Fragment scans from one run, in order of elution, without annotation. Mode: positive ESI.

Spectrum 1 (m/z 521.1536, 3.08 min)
dominant:
177.055
minor:
345.113
trace:
145.026, 178.055, 441.201, 436.751, 265.152, 503.603, 337.102, 149.055

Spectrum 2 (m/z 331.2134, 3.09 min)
dominant:
149.059
major:
331.211
trace:
204.934, 301.117, 157.034, 329.229, 167.095, 329.187, 312.078, 130.171

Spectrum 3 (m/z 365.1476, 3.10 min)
dominant:
363.220, 81.074, 342.945, 331.164, 126.024, 349.016
major:
181.075, 207.061, 348.186, 164.085

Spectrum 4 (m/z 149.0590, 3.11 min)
dominant:
149.059
major:
105.034
trace:
137.995, 132.002, 106.033

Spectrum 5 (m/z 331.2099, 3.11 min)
dominant:
331.210, 149.060
minor:
329.191, 301.118
trace:
178.913, 284.339, 158.076, 200.045, 311.254, 219.094

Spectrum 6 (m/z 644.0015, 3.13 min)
dominant:
339.121, 617.266, 493.039, 557.861, 504.364, 558.934, 611.484, 590.348, 160.994, 513.380

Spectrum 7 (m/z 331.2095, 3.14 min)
dominant:
331.210
minor:
149.059
trace:
329.194, 150.065, 105.033, 329.098, 193.063, 116.071, 205.017, 219.127

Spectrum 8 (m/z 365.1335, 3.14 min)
dominant:
365.138
minor:
331.131, 298.966, 343.227, 363.170
trace:
149.024, 219.082, 123.081, 286.764, 216.008

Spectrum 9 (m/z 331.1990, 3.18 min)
dominant:
149.060
major:
301.121, 255.118
minor:
227.119, 150.065, 329.201, 105.034, 298.993, 165.070, 212.107

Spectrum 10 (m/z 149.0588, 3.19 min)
dominant:
149.061
trace:
105.033, 90.947, 134.023, 132.002, 93.069

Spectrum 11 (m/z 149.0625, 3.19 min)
dominant:
149.061
minor:
105.035
trace:
132.004, 132.105, 121.032, 141.022, 104.006, 131.974

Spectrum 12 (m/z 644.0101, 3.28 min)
dominant:
644.014
minor:
642.288, 641.279, 236.934, 284.214, 332.076, 291.089, 408.140, 323.144, 479.821

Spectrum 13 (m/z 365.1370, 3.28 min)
dominant:
365.133
minor:
171.082, 120.083, 363.254, 359.242, 205.117, 236.010, 304.070
trace:
299.121, 256.148

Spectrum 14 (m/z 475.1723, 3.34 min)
dominant:
299.140
major:
475.169
minor:
300.146, 271.143
trace:
225.101, 226.115, 140.067, 469.511, 212.128, 211.123

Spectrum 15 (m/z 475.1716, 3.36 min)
dominant:
299.139
major:
475.172
minor:
300.145
trace:
226.114, 212.137, 271.130, 198.116, 284.111, 295.207

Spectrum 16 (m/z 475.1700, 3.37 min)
dominant:
299.140
major:
475.170
minor:
300.143, 225.102, 284.115, 211.124
trace:
248.081, 459.116, 270.100, 193.084

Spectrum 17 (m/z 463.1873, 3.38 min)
dominant:
463.191
minor:
337.255, 299.145, 93.048, 226.941, 129.069, 406.104
trace:
413.017, 84.044, 231.016

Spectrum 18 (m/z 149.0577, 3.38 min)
dominant:
149.059
major:
105.037
trace:
122.021, 130.088

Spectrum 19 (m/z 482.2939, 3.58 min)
dominant:
464.288
major:
208.066
minor:
126.024, 464.241, 337.108, 466.282, 465.274, 300.126, 462.271, 406.224

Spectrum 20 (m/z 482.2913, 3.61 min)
dominant:
464.286
minor:
465.283, 145.101, 126.025, 466.288, 314.144, 133.103, 161.134, 201.163
trace:
395.948

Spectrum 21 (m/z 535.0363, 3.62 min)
dominant:
535.034
major:
302.989, 348.972
minor:
278.991, 200.961, 349.986, 303.987, 301.996, 296.927, 369.882

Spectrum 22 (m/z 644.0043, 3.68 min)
dominant:
644.012
minor:
502.229, 526.268, 520.241, 214.118, 299.139, 369.194, 329.167, 451.099, 245.047

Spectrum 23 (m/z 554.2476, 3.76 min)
dominant:
554.247
minor:
500.217, 536.240, 518.228, 337.110, 469.046, 538.239, 407.025, 453.992, 516.535

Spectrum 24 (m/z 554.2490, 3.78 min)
dominant:
554.247
major:
536.228
minor:
500.215, 518.230, 104.913, 297.116, 537.230, 155.015, 446.163, 500.152

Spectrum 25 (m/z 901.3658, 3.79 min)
dominant:
901.365
trace:
595.215, 863.773, 427.212, 536.225, 281.169, 461.980, 633.181, 801.227, 212.111

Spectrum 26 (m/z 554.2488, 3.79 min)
dominant:
554.248
major:
500.212
minor:
536.247, 518.220, 413.884, 393.177, 295.125, 473.655
trace:
223.089, 433.810

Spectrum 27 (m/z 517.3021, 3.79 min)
dominant:
462.267
minor:
337.251, 463.272, 480.282, 227.142, 213.167, 126.022, 338.252, 481.281, 498.300

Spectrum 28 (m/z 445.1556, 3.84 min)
dominant:
428.136
major:
445.159
minor:
429.137
trace:
267.068, 371.265, 269.085, 285.079, 285.838, 354.251, 154.052

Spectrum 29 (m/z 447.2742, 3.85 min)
dominant:
447.277, 428.135
major:
429.143
minor:
445.173, 412.280, 410.131, 303.067, 195.089, 177.098, 411.131

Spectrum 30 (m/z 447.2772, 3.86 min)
dominant:
428.137
minor:
445.160, 429.145, 201.058, 357.130
trace:
217.141, 260.109, 247.126, 387.193, 230.124

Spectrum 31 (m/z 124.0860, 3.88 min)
dominant:
124.087
trace:
80.055, 95.087, 82.929, 94.030

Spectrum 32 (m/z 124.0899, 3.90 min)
dominant:
124.087
trace:
117.006, 107.065, 83.060

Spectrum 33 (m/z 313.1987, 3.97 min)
dominant:
149.060
minor:
313.197, 85.029, 105.037
trace:
150.058, 264.963, 120.155, 271.956, 272.173

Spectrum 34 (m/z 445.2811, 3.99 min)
dominant:
428.138
major:
429.137, 445.276
trace:
202.059, 428.075, 126.058, 430.142, 425.298, 144.067, 382.123

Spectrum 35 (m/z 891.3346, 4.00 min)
dominant:
583.255
major:
297.123, 891.334, 584.256
minor:
298.122, 759.295, 177.055, 300.142, 809.228, 497.021

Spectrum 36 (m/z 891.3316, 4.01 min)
dominant:
583.255
major:
891.330
minor:
584.255, 297.123, 271.141, 723.947, 760.298
trace:
441.978, 637.580, 738.722

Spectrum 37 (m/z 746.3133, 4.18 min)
dominant:
583.256
major:
297.123
minor:
584.265, 746.305, 299.134, 585.269, 298.134, 411.336
trace:
651.281, 376.314

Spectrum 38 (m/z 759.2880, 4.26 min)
dominant:
759.296
major:
297.126
minor:
583.264, 299.138, 430.179, 339.127, 279.111, 452.223, 209.109, 412.289

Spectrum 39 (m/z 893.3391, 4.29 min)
dominant:
299.141
major:
475.172
minor:
300.144, 893.344, 431.182, 761.298, 476.166, 762.299, 658.442
trace:
474.965

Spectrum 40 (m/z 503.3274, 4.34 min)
dominant:
503.323
minor:
442.126, 158.932, 211.104
trace:
159.070, 448.925, 280.104, 500.659, 430.451, 185.046

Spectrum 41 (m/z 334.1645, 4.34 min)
dominant:
149.061
minor:
290.148, 325.158, 242.741, 231.054, 255.161, 276.101, 320.959, 274.042, 102.058

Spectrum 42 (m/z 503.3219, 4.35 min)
dominant:
503.322
major:
501.349
minor:
117.094, 175.126, 322.244, 247.178, 384.407
trace:
301.158, 118.097, 165.091

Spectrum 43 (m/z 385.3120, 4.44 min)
dominant:
385.315
minor:
323.271, 383.178, 109.103, 213.165, 349.292, 135.116, 202.167, 145.108, 227.176

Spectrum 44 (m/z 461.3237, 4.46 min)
dominant:
461.327
minor:
410.283, 281.002, 293.189, 382.168
trace:
231.097, 334.162, 344.950, 191.123, 275.078

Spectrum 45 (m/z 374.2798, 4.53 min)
dominant:
355.266
major:
356.269
minor:
374.281, 239.181
trace:
213.166, 245.156, 254.206, 337.255, 199.150, 159.119

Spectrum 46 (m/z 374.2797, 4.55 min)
dominant:
355.266
minor:
356.268
trace:
239.182, 374.279, 245.155, 159.118, 199.149, 213.166, 254.204, 337.254

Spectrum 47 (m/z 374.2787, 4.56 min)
dominant:
355.265
major:
356.269
minor:
374.279
trace:
239.182, 213.166, 199.149, 159.118, 245.156, 254.205, 185.134

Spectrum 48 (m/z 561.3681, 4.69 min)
dominant:
561.364
minor:
367.338, 177.167, 371.972, 161.134, 107.082, 335.259, 368.341, 287.207, 149.137

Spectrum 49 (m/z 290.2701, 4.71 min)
dominant:
290.273
minor:
242.252, 140.075, 86.106, 179.944, 202.031
trace:
173.934, 132.987, 258.169, 205.999

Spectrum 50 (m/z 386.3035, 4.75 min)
dominant:
95.094
major:
109.098, 358.187, 384.270, 339.902, 136.063, 355.017, 357.113, 327.011, 282.934

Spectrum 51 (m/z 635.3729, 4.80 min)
dominant:
635.381, 459.349
minor:
460.353, 165.092, 449.449, 299.139, 144.084, 477.366
trace:
595.258, 385.352

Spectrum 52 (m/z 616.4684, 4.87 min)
dominant:
616.471, 383.333
major:
247.933, 245.937, 365.321, 393.978, 243.940, 175.134, 599.444, 117.092

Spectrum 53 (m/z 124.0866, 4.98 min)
dominant:
124.088
trace:
116.002

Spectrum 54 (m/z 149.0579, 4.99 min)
dominant:
105.033, 105.015
major:
88.952

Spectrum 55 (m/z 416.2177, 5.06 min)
dominant:
119.087
minor:
135.084, 413.334
trace:
400.315, 133.057, 290.000, 119.061, 177.112, 269.222, 413.963

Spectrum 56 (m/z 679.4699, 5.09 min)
dominant:
679.469
minor:
365.138
trace:
337.105, 137.137, 314.179, 432.300, 496.384, 141.112, 378.657, 441.860

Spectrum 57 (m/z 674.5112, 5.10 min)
dominant:
674.521
major:
233.178, 117.092, 337.113, 175.132, 177.054, 300.143, 117.138, 365.135, 657.519

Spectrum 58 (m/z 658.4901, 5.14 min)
dominant:
117.091
major:
175.134, 233.178
minor:
291.217, 176.138, 118.097, 115.079, 407.298, 165.094, 124.084

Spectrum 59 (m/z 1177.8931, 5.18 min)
dominant:
357.282
minor:
785.599, 358.285, 786.602
trace:
375.292

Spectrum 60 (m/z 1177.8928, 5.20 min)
dominant:
357.283
major:
785.598
minor:
358.285, 786.603
trace:
375.294, 787.606

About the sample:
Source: Homo sapiens
Instrument: impact
Preparation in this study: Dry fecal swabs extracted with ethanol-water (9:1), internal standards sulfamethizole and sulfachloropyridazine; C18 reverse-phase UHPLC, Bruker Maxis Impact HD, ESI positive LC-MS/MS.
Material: feces
Method: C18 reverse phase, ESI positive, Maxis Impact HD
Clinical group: healthy
Time: day 0
Extract: ethanol-water (9:1)
Study: Malawi Legume Study
